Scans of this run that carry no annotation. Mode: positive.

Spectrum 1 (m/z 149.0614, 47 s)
| m/z | rel. int. |
|---|---|
| 83.0183 | 69 |
| 84.0430 | 59 |
| 85.0648 | 59 |
| 105.0340 | 219 |
| 106.0364 | 63 |
| 108.8572 | 79 |
| 113.9651 | 59 |
| 114.0445 | 84 |
| 115.0935 | 73 |
| 127.0119 | 90 |
| 127.0903 | 92 |
| 131.9746 | 54 |
| 143.0567 | 56 |
| 149.0607 | 999 |

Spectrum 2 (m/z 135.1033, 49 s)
| m/z | rel. int. |
|---|---|
| 88.0404 | 263 |
| 89.0620 | 330 |
| 90.0664 | 241 |
| 98.0716 | 254 |
| 116.9478 | 330 |
| 117.0921 | 428 |
| 135.1041 | 999 |

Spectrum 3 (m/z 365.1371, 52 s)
| m/z | rel. int. |
|---|---|
| 116.0703 | 104 |
| 133.0870 | 109 |
| 183.1089 | 109 |
| 188.0709 | 240 |
| 202.1273 | 116 |
| 205.0995 | 137 |
| 213.0731 | 111 |
| 215.0333 | 129 |
| 227.1778 | 129 |
| 235.0559 | 119 |
| 249.1117 | 111 |
| 295.9703 | 101 |
| 349.1297 | 189 |
| 365.1379 | 999 |

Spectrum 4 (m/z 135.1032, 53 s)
| m/z | rel. int. |
|---|---|
| 88.9024 | 113 |
| 89.0621 | 993 |
| 90.0664 | 367 |
| 99.0821 | 367 |
| 100.0560 | 350 |
| 105.0725 | 412 |
| 111.9506 | 51 |
| 113.0343 | 423 |
| 117.0944 | 327 |
| 118.0922 | 310 |
| 122.0455 | 361 |
| 130.0975 | 390 |
| 135.1020 | 999 |

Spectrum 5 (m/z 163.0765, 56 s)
| m/z | rel. int. |
|---|---|
| 105.0341 | 591 |
| 106.0343 | 230 |
| 117.0510 | 183 |
| 127.0751 | 277 |
| 129.0542 | 460 |
| 130.0293 | 319 |
| 139.9826 | 282 |
| 143.9998 | 288 |
| 145.0897 | 371 |
| 146.0586 | 622 |
| 147.0661 | 314 |
| 149.1183 | 225 |
| 151.0788 | 309 |
| 163.0769 | 999 |

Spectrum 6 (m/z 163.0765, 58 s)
| m/z | rel. int. |
|---|---|
| 81.0326 | 141 |
| 84.9585 | 129 |
| 104.9625 | 69 |
| 105.0351 | 999 |
| 106.0405 | 191 |
| 124.9659 | 129 |
| 127.0780 | 174 |
| 128.0041 | 188 |
| 129.0572 | 155 |
| 131.0856 | 42 |
| 139.0107 | 161 |
| 140.0462 | 188 |
| 147.0622 | 180 |
| 163.0769 | 616 |

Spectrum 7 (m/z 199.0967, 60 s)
| m/z | rel. int. |
|---|---|
| 91.0577 | 407 |
| 93.0756 | 407 |
| 107.0872 | 509 |
| 123.0473 | 401 |
| 136.0780 | 414 |
| 137.0606 | 445 |
| 140.0474 | 840 |
| 164.0694 | 426 |
| 179.0616 | 445 |
| 181.0453 | 420 |
| 181.0894 | 675 |
| 183.0676 | 604 |
| 183.1429 | 407 |
| 199.0988 | 999 |

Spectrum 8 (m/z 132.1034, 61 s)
| m/z | rel. int. |
|---|---|
| 86.0972 | 999 |
| 87.1021 | 193 |
| 95.0519 | 167 |
| 97.0645 | 190 |
| 113.0605 | 440 |
| 113.9642 | 71 |
| 114.0767 | 212 |
| 115.0747 | 517 |
| 116.0791 | 132 |
| 117.0620 | 96 |
| 118.0686 | 186 |
| 129.0117 | 51 |
| 132.1044 | 899 |

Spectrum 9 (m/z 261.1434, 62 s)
| m/z | rel. int. |
|---|---|
| 86.0973 | 908 |
| 99.0486 | 796 |
| 130.0488 | 999 |
| 132.1050 | 817 |
| 143.1071 | 775 |
| 156.1023 | 454 |
| 166.0924 | 475 |
| 171.0710 | 468 |
| 180.0946 | 510 |
| 181.0134 | 475 |
| 207.1351 | 468 |
| 227.1272 | 454 |
| 243.0781 | 468 |
| 247.2519 | 503 |

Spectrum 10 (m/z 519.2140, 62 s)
| m/z | rel. int. |
|---|---|
| 91.0559 | 85 |
| 132.0869 | 112 |
| 146.0633 | 180 |
| 188.0726 | 999 |
| 189.0801 | 118 |
| 203.1038 | 83 |
| 205.1001 | 646 |
| 206.1012 | 85 |
| 227.1033 | 127 |
| 269.1920 | 86 |
| 295.1916 | 86 |
| 315.1441 | 130 |
| 337.1013 | 329 |
| 365.1660 | 93 |

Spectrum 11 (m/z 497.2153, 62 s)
| m/z | rel. int. |
|---|---|
| 163.0806 | 45 |
| 167.0735 | 45 |
| 228.0869 | 48 |
| 239.0986 | 48 |
| 240.2382 | 49 |
| 241.1552 | 44 |
| 270.1060 | 45 |
| 271.1067 | 48 |
| 283.1147 | 47 |
| 337.1071 | 999 |
| 337.2076 | 57 |
| 338.1100 | 256 |
| 339.1140 | 96 |
| 365.1379 | 156 |

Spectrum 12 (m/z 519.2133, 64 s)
| m/z | rel. int. |
|---|---|
| 143.1091 | 72 |
| 146.0578 | 113 |
| 149.0607 | 84 |
| 163.0752 | 78 |
| 187.9762 | 72 |
| 188.0719 | 803 |
| 189.0760 | 174 |
| 205.0981 | 999 |
| 206.1019 | 193 |
| 207.1175 | 72 |
| 242.0435 | 82 |
| 245.0705 | 74 |
| 332.1086 | 72 |
| 337.1108 | 180 |

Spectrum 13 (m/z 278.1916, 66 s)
| m/z | rel. int. |
|---|---|
| 84.0449 | 423 |
| 91.0554 | 705 |
| 102.0523 | 380 |
| 106.0733 | 490 |
| 117.0702 | 705 |
| 118.0878 | 392 |
| 173.0472 | 398 |
| 188.0822 | 533 |
| 191.0833 | 607 |
| 203.0836 | 386 |
| 206.0877 | 423 |
| 233.1320 | 625 |
| 236.9738 | 429 |
| 278.1926 | 999 |

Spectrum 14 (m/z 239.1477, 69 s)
| m/z | rel. int. |
|---|---|
| 91.0196 | 528 |
| 99.0424 | 380 |
| 102.0522 | 400 |
| 105.0391 | 509 |
| 133.0878 | 709 |
| 136.0801 | 445 |
| 163.0762 | 999 |
| 177.1134 | 380 |
| 180.0994 | 567 |
| 203.0953 | 483 |
| 209.1248 | 393 |
| 221.1272 | 406 |
| 225.0075 | 535 |
| 239.1503 | 767 |

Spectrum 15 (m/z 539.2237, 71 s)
| m/z | rel. int. |
|---|---|
| 153.0571 | 127 |
| 156.0846 | 127 |
| 183.1132 | 148 |
| 188.0755 | 127 |
| 193.0824 | 123 |
| 205.0998 | 259 |
| 225.1113 | 236 |
| 263.1045 | 156 |
| 269.1602 | 175 |
| 320.2046 | 134 |
| 337.1056 | 999 |
| 338.1068 | 298 |
| 365.1362 | 189 |
| 383.0906 | 132 |

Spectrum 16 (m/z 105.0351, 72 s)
| m/z | rel. int. |
|---|---|
| 104.1048 | 242 |
| 105.0353 | 999 |
| 105.0697 | 344 |

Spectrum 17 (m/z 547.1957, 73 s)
| m/z | rel. int. |
|---|---|
| 149.0612 | 109 |
| 188.0733 | 165 |
| 199.0696 | 100 |
| 205.0966 | 350 |
| 206.1010 | 151 |
| 226.0734 | 84 |
| 231.1740 | 223 |
| 231.9907 | 82 |
| 233.0776 | 196 |
| 243.1302 | 85 |
| 330.1877 | 89 |
| 337.1055 | 999 |
| 338.1115 | 225 |
| 481.7660 | 91 |

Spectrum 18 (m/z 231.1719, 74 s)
| m/z | rel. int. |
|---|---|
| 86.0994 | 174 |
| 97.0662 | 93 |
| 116.0746 | 98 |
| 118.0883 | 184 |
| 125.1009 | 87 |
| 132.1039 | 115 |
| 143.1040 | 94 |
| 159.1116 | 87 |
| 170.0919 | 91 |
| 182.0255 | 121 |
| 186.1167 | 101 |
| 195.1066 | 131 |
| 214.1044 | 87 |
| 231.1709 | 999 |

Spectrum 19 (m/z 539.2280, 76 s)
| m/z | rel. int. |
|---|---|
| 180.9988 | 115 |
| 188.9205 | 103 |
| 213.0819 | 128 |
| 225.1125 | 344 |
| 226.1573 | 148 |
| 283.1577 | 117 |
| 293.1387 | 107 |
| 337.1032 | 999 |
| 338.1103 | 113 |
| 340.1301 | 103 |
| 353.1609 | 102 |
| 365.1376 | 217 |
| 381.1091 | 103 |
| 537.2156 | 105 |

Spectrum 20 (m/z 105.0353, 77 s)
| m/z | rel. int. |
|---|---|
| 104.0480 | 225 |
| 104.0703 | 240 |
| 104.1068 | 260 |
| 105.0353 | 999 |
| 105.0724 | 103 |

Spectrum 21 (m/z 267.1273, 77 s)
| m/z | rel. int. |
|---|---|
| 83.0491 | 701 |
| 99.0484 | 680 |
| 100.0480 | 733 |
| 135.0825 | 606 |
| 136.0732 | 765 |
| 160.0004 | 638 |
| 185.1091 | 648 |
| 199.0303 | 680 |
| 209.1248 | 595 |
| 225.1179 | 776 |
| 231.0591 | 797 |
| 231.1226 | 999 |
| 249.1586 | 680 |
| 251.2054 | 659 |

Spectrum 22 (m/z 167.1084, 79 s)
| m/z | rel. int. |
|---|---|
| 89.0598 | 500 |
| 95.0866 | 467 |
| 97.1014 | 483 |
| 105.0337 | 540 |
| 115.0253 | 540 |
| 123.0423 | 573 |
| 123.0817 | 549 |
| 124.0276 | 434 |
| 125.9924 | 516 |
| 131.0856 | 696 |
| 145.0370 | 426 |
| 149.0601 | 516 |
| 149.0969 | 729 |
| 151.0768 | 999 |

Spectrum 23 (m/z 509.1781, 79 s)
| m/z | rel. int. |
|---|---|
| 128.1278 | 118 |
| 212.1049 | 89 |
| 240.1021 | 99 |
| 253.0551 | 89 |
| 261.1509 | 127 |
| 268.7383 | 91 |
| 299.1488 | 87 |
| 337.1056 | 999 |
| 337.1842 | 99 |
| 338.1089 | 130 |
| 339.1096 | 89 |
| 348.1800 | 87 |
| 349.1042 | 91 |
| 369.1545 | 91 |

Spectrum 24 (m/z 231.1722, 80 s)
| m/z | rel. int. |
|---|---|
| 87.0974 | 85 |
| 116.0747 | 72 |
| 118.0872 | 148 |
| 132.1097 | 75 |
| 135.0481 | 95 |
| 168.0708 | 68 |
| 171.0631 | 68 |
| 174.0241 | 75 |
| 198.0614 | 93 |
| 208.1690 | 68 |
| 209.0645 | 74 |
| 212.8412 | 96 |
| 215.1239 | 86 |
| 231.1708 | 999 |

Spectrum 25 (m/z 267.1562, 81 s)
| m/z | rel. int. |
|---|---|
| 98.9753 | 711 |
| 114.0893 | 688 |
| 120.0466 | 699 |
| 138.0936 | 699 |
| 158.0929 | 699 |
| 188.0909 | 732 |
| 190.0699 | 744 |
| 194.0783 | 788 |
| 213.1400 | 866 |
| 226.0229 | 999 |
| 227.0941 | 799 |
| 249.1492 | 677 |
| 256.0653 | 755 |
| 263.0306 | 833 |

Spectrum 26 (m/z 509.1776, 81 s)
| m/z | rel. int. |
|---|---|
| 214.1133 | 195 |
| 217.0788 | 166 |
| 249.1495 | 163 |
| 257.0698 | 161 |
| 267.1257 | 169 |
| 272.0630 | 169 |
| 337.1051 | 999 |
| 338.1085 | 305 |
| 344.9978 | 171 |
| 350.1528 | 214 |
| 353.0769 | 195 |
| 394.2007 | 169 |
| 433.6705 | 182 |
| 445.1502 | 179 |

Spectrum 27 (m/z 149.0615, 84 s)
| m/z | rel. int. |
|---|---|
| 84.0467 | 24 |
| 91.9551 | 25 |
| 98.0085 | 24 |
| 105.0355 | 177 |
| 106.0375 | 47 |
| 113.9618 | 20 |
| 117.9344 | 28 |
| 121.0438 | 26 |
| 128.0400 | 30 |
| 130.9672 | 39 |
| 131.0969 | 32 |
| 131.9967 | 29 |
| 133.9068 | 31 |
| 149.0613 | 999 |

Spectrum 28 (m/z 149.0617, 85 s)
| m/z | rel. int. |
|---|---|
| 81.0737 | 21 |
| 98.0203 | 23 |
| 100.0102 | 20 |
| 105.0355 | 113 |
| 106.0378 | 17 |
| 106.9944 | 22 |
| 107.0541 | 17 |
| 126.0414 | 20 |
| 128.8284 | 22 |
| 135.1795 | 22 |
| 138.0606 | 20 |
| 146.0508 | 19 |
| 146.0587 | 20 |
| 149.0618 | 999 |

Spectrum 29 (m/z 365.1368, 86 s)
| m/z | rel. int. |
|---|---|
| 101.0606 | 96 |
| 133.0845 | 102 |
| 145.0321 | 93 |
| 181.0851 | 115 |
| 195.0594 | 191 |
| 196.0658 | 152 |
| 203.0546 | 98 |
| 215.1263 | 105 |
| 222.1777 | 87 |
| 231.1738 | 89 |
| 232.1723 | 106 |
| 242.1175 | 93 |
| 329.2202 | 98 |
| 365.1376 | 999 |

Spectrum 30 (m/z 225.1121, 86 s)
| m/z | rel. int. |
|---|---|
| 97.0701 | 177 |
| 112.0788 | 250 |
| 137.0581 | 160 |
| 139.0551 | 189 |
| 139.0738 | 195 |
| 146.9657 | 197 |
| 149.0964 | 171 |
| 159.9721 | 177 |
| 182.0816 | 192 |
| 207.0965 | 183 |
| 207.1361 | 346 |
| 208.0997 | 154 |
| 217.1194 | 206 |
| 225.1092 | 999 |

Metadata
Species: Homo sapiens
Instrument: maXis
Study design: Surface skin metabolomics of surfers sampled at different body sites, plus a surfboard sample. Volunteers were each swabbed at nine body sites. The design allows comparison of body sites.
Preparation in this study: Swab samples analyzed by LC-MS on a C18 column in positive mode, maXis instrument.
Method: C18 column, positive mode, maXis
Material: skin swab, head
Data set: Surferbiome London
Repository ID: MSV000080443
